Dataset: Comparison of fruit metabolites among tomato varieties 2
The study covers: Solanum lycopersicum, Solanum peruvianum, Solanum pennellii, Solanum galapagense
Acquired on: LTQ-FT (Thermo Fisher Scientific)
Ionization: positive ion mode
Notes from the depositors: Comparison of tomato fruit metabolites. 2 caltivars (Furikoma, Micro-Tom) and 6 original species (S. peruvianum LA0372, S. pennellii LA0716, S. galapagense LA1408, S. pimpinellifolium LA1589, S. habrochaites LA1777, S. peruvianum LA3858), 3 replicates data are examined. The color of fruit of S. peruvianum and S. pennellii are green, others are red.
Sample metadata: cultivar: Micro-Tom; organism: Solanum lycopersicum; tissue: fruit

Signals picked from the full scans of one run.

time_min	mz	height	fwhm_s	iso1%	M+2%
52.22	380.034	1.6e5	7	16	-
52.40	782.573	1.5e5	219	43	9
52.43	236.184	9.4e4	19	-	-
52.58	235.181	7.3e5	12	-	-
52.66	236.184	9.7e4	32	-	-
52.69	377.042	9.6e4	73	-	-
52.75	235.181	7.0e5	25	-	-
52.93	1123.686	1.6e5	189	67	22
52.93	377.042	9.0e4	20	-	-
53.08	235.181	6.7e5	14	13	-
53.26	379.039	8.0e4	31	-	-
53.56	236.184	9.2e4	27	-	-
53.68	377.043	8.4e4	15	-	-
53.75	235.181	6.7e5	45	-	-
53.87	236.184	9.5e4	51	-	-
53.87	379.039	8.2e4	89	-	-
54.11	235.181	6.8e5	27	-	-
54.29	376.041	4.3e5	11	-	-
54.29	610.292	1.5e5	7	-	-
54.29	380.035	1.3e5	7	-	-
54.44	380.034	1.4e5	7	-	-
54.76	714.554	3.2e5	27	41	8
54.92	235.181	6.4e5	10	13	-
55.05	540.615	2.8e5	13	73	-
55.07	378.036	1.1e6	231	13	26
55.07	376.039	9.6e5	50	15	2
55.07	235.181	7.3e5	20	-	-
55.07	376.035	1.4e5	52	10	14
55.10	609.292	9.9e4	28	-	-
55.26	610.291	3.4e5	14	-	-
55.26	378.039	1.1e5	48	14	-
55.48	810.922	1.1e6	42	-	-
55.48	308.001	9.3e5	109	10	-
55.48	610.288	6.2e5	26	25	-
55.48	235.181	3.5e5	21	13	-
55.48	311.996	2.4e5	35	10	7
55.48	1101.711	1.0e5	71	-	-
55.48	267.952	9.3e4	15	-	-
55.48	311.002	9.0e4	27	-	-
55.48	265.954	8.6e4	21	-	-
55.48	540.950	8.1e4	6	-	-
55.74	310.000	3.4e5	6	-	-
55.87	235.181	2.6e5	28	16	-
56.05	810.396	8.6e4	25	-	-
56.07	1101.694	8.2e4	12	-	-
56.10	235.181	2.5e5	18	17	-
56.23	235.181	2.5e5	11	-	-
56.28	311.996	1.2e5	9	-	-
56.41	609.288	7.7e5	6	-	-
56.41	810.428	5.1e5	6	86	-
56.41	310.000	3.5e5	6	19	32
56.48	235.181	2.9e5	15	-	-
56.59	310.000	8.3e5	8	14	14
56.59	610.291	8.1e5	8	-	-
56.59	235.181	3.5e5	20	-	-
56.59	267.952	1.0e5	5	-	-
56.87	267.951	7.9e4	20	10	-
56.92	311.002	9.7e4	5	-	-
